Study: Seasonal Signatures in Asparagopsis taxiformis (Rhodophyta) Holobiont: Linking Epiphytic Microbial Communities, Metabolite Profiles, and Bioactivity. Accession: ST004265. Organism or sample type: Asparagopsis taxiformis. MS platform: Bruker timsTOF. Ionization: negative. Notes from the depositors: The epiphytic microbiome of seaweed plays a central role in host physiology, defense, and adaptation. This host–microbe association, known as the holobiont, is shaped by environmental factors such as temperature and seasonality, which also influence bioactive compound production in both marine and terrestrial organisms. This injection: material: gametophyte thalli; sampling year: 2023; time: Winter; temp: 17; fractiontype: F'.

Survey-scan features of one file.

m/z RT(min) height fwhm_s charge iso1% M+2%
705.6872 10.85 3.2e3 11 3 72 -
704.9749 10.85 3.1e3 13 2 100 -
704.6667 10.85 2.9e3 15 3 104 -
704.6965 10.85 2.9e3 13 - - -
705.7861 10.85 2.8e3 9 - - -
705.7425 10.85 2.7e3 13 3 80 -
121.0295 10.85 2.7e3 28 - - -
363.1850 10.85 2.5e3 112 - - -
514.2731 10.85 2.4e3 11 - - -
705.4399 10.85 2.4e3 15 - - -
103.0038 10.85 2.4e3 24 - - -
199.1704 10.85 2.3e3 79 - - -
739.4170 10.85 2.2e3 22 - - -
720.8651 10.85 2.1e3 7 - - -
779.5182 10.85 1.9e3 26 - - -
747.5438 10.85 1.6e3 26 - - -
719.6848 10.88 7.1e3 15 3 66 -
718.7626 10.88 6.4e3 13 - - -
549.3835 10.88 5.6e3 71 1 56 -
719.8901 10.88 5.4e3 13 - - -
719.8007 10.88 5.2e3 15 - - -
761.5764 10.88 4.8e3 66 1 68 45
719.9502 10.88 4.3e3 20 - - -
845.6371 10.88 4.3e3 27 1 65 -
501.4166 10.88 4.1e3 57 - - -
720.0516 10.88 4.1e3 17 2 100 -
705.1367 10.88 3.5e3 13 3 88 -
704.9207 10.88 3.1e3 13 - - -
585.3611 10.88 3.0e3 42 - - -
704.7331 10.88 2.8e3 13 3 115 -
765.5554 10.88 2.8e3 26 - - -
705.7122 10.88 2.7e3 13 - - -
773.6333 10.88 2.7e3 39 1 67 -
833.6776 10.88 2.6e3 97 - - -
705.8516 10.88 2.6e3 9 - - -
691.5196 10.88 2.6e3 47 - - -
779.5719 10.88 2.5e3 31 - - -
705.8240 10.88 2.5e3 17 - - -
671.4278 10.88 2.4e3 22 - - -
705.8791 10.88 2.3e3 11 - - -
815.5877 10.88 2.3e3 24 - - -
714.3391 10.88 2.3e3 15 - - -
455.2716 10.88 2.3e3 34 - - -
531.3728 10.88 2.2e3 65 - - -
612.3852 10.88 2.2e3 22 - - -
695.4694 10.88 2.0e3 24 - - -
821.5444 10.88 1.7e3 33 - - -
569.3289 10.91 7.4e3 22 1 41 44
721.4993 10.91 6.8e3 22 1 53 93
740.6405 10.91 5.8e3 32 1 51 -
718.5299 10.91 5.2e3 19 3 132 -
723.4545 10.91 5.0e3 80 1 68 -
357.3194 10.91 4.4e3 36 - - -
561.4380 10.91 4.4e3 48 1 41 -
221.0672 10.91 4.3e3 68 - - -
691.5790 10.91 4.0e3 75 - - -
715.4199 10.91 3.5e3 11 - - -
848.5062 10.91 3.0e3 13 - - -
755.5273 10.91 3.0e3 29 - - -
647.3061 10.91 2.7e3 34 - - -
443.1414 10.91 2.6e3 62 - - -
657.3351 10.91 2.5e3 43 - - -
569.2826 10.91 2.3e3 40 - - -
129.0558 10.91 2.1e3 32 - - -
749.5420 10.91 2.1e3 48 - - -
760.6203 10.91 2.0e3 86 - - -
195.9062 10.91 2.0e3 15 - - -
708.6506 10.91 1.9e3 13 - - -
671.3501 10.91 1.6e3 24 - - -
461.3633 10.94 6.7e3 8 - - -
726.6253 10.94 6.6e3 35 1 51 -
293.1763 10.94 5.7e3 183 - - -
299.0448 10.94 3.8e3 77 - - -
710.2637 10.94 3.8e3 26 - - -
709.4895 10.94 3.4e3 26 - - -
515.2814 10.94 3.3e3 46 - - -
367.1621 10.94 2.6e3 87 - - -
425.1854 10.94 2.4e3 45 - - -
645.5135 10.94 1.9e3 54 - - -
480.3074 10.94 1.9e3 41 - - -
241.0745 10.97 5.3e3 63 - - -
539.3265 10.97 4.3e3 53 - - -
466.0327 10.97 3.7e3 8 - - -
1191.7711 10.97 3.7e3 9 1 89 -
452.0177 10.97 3.2e3 9 - - -
969.6088 10.97 2.9e3 9 - - -
311.1175 10.97 2.7e3 77 - - -
735.5270 10.97 2.3e3 87 - - -
487.2693 10.97 2.0e3 20 - - -
591.4305 10.97 1.8e3 24 - - -
509.2616 11.01 5.6e3 118 1 51 -
288.7788 11.01 4.4e3 39 - - -
683.3381 11.01 2.4e3 8 - - -
365.2187 11.01 2.4e3 64 - - -
187.8769 11.01 1.7e3 17 - - -
125.9000 11.01 1.5e3 22 - - -
240.0790 11.04 6.8e3 75 - - -
307.1957 11.04 5.2e3 75 - - -
1033.5341 11.04 4.7e3 8 - - -
383.1750 11.04 2.8e3 42 - - -
114.9492 11.04 2.5e3 45 - - -
196.8431 11.04 2.0e3 19 - - -
158.9392 11.07 7.1e3 32 - - -
403.3248 11.07 3.4e3 104 - - -
332.2882 11.07 1.6e3 13 - - -
239.0943 11.07 1.4e3 18 - - -
141.0170 11.10 3.2e3 55 - - -
127.0013 11.10 2.0e3 31 - - -
123.9022 11.10 1.9e3 27 - - -
332.7284 11.10 1.8e3 16 - - -
339.3234 11.10 1.7e3 7 - - -
115.9207 11.13 4.7e3 66 - - -
262.8388 11.13 2.4e3 8 - - -
334.7265 11.13 1.7e3 13 - - -
799.5564 11.13 1.4e3 18 - - -
760.5122 11.13 1.4e3 13 - - -
692.5757 11.13 1.3e3 13 - - -
345.2825 11.13 1.1e3 14 - - -
564.3449 11.15 6.5e3 4 - - -
785.3384 11.15 4.8e3 7 1 48 99
302.9877 11.15 3.2e3 13 - - -
922.4372 11.15 1.7e3 18 - - -
134.8656 11.15 1.5e3 24 - - -
132.9235 11.15 1.3e3 10 - - -
100.9263 11.18 5.4e3 41 - - -
101.9338 11.18 3.2e3 74 - - -
669.3021 11.18 1.8e3 12 - - -
254.9866 11.18 1.7e3 7 - - -
502.4192 11.18 1.6e3 16 - - -
367.3579 11.18 1.3e3 14 - - -
665.5378 11.18 1.2e3 9 - - -
182.9888 11.20 4.2e3 213 - - -
798.5559 11.20 2.0e3 19 - - -
131.9445 11.20 1.5e3 12 - - -
549.4230 11.22 1.4e3 19 - - -
678.3602 11.25 3.7e3 15 1 37 -
692.3763 11.25 2.5e3 13 - - -
379.3584 11.25 2.3e3 11 - - -
326.2708 11.27 4.4e3 11 - - -
973.5099 11.27 1.4e3 7 - - -
708.2510 11.27 1.4e3 6 - - -
476.2767 11.30 5.8e3 13 1 29 -
496.2822 11.32 5.4e3 10 1 32 -
405.0373 11.32 4.0e3 10 - - -
556.3022 11.32 3.3e3 14 - - -
391.0215 11.32 2.9e3 11 - - -
495.3247 11.32 2.4e3 7 - - -
332.2969 11.32 2.1e3 10 - - -
536.2959 11.32 1.7e3 6 - - -
298.2399 11.35 2.2e3 5 - - -
305.0035 11.35 2.2e3 8 - - -
671.4284 11.35 1.8e3 13 - - -
687.5070 11.35 1.8e3 5 - - -
242.8306 11.35 1.2e3 13 - - -
491.3747 11.41 4.1e3 7 - - -
445.3689 11.43 4.4e3 7 1 34 -
505.3906 11.43 4.2e3 9 - - -
197.9018 11.45 1.4e3 24 - - -
246.8259 11.45 1.1e3 8 - - -
720.2975 11.47 3.9e3 6 - - -
244.8283 11.47 2.4e3 42 - - -
674.2899 11.47 1.8e3 10 - - -
461.3626 11.47 1.6e3 6 - - -
199.8976 11.51 2.0e3 35 - - -
813.3631 11.53 2.2e3 7 - - -
356.8487 11.55 2.9e3 27 - - -
237.9160 11.55 2.2e3 21 - - -
376.8562 11.59 2.0e3 16 - - -
234.9211 11.59 2.0e3 19 - - -
378.8522 11.61 2.1e3 15 - - -
156.9435 11.61 1.6e3 14 - - -
154.9475 11.63 3.1e3 82 - - -
176.9494 11.63 2.8e3 23 - - -
239.9119 11.63 1.6e3 17 - - -
300.8750 11.63 1.6e3 10 - - -
134.8657 11.63 1.3e3 10 - - -
318.8851 11.65 5.1e3 13 - - -
174.8873 11.65 4.1e3 19 - - -
119.9245 11.65 3.1e3 12 - - -
320.8811 11.65 2.9e3 13 - - -
174.9539 11.65 1.7e3 14 - - -
358.8450 11.65 1.6e3 11 - - -
380.8480 11.65 1.5e3 8 - - -
256.8469 11.68 4.8e3 18 - - -
201.8931 11.68 4.6e3 13 - - -
436.8215 11.68 3.4e3 14 - - -
217.8542 11.68 2.8e3 43 - - -
100.9680 11.68 2.8e3 16 - - -
202.8911 11.68 2.2e3 8 - - -
438.8178 11.68 2.1e3 12 - - -
298.8796 11.68 2.1e3 16 - - -
176.8843 11.68 1.8e3 14 - - -
384.8370 11.68 1.6e3 8 - - -
382.8419 11.68 1.3e3 9 - - -
178.9453 11.70 6.4e3 16 - - -
416.8148 11.70 4.5e3 15 1 40 78
180.9409 11.70 4.4e3 13 - - -
240.9084 11.70 3.7e3 19 - - -
279.8713 11.70 2.3e3 16 - - -
420.9724 11.70 2.3e3 11 - - -
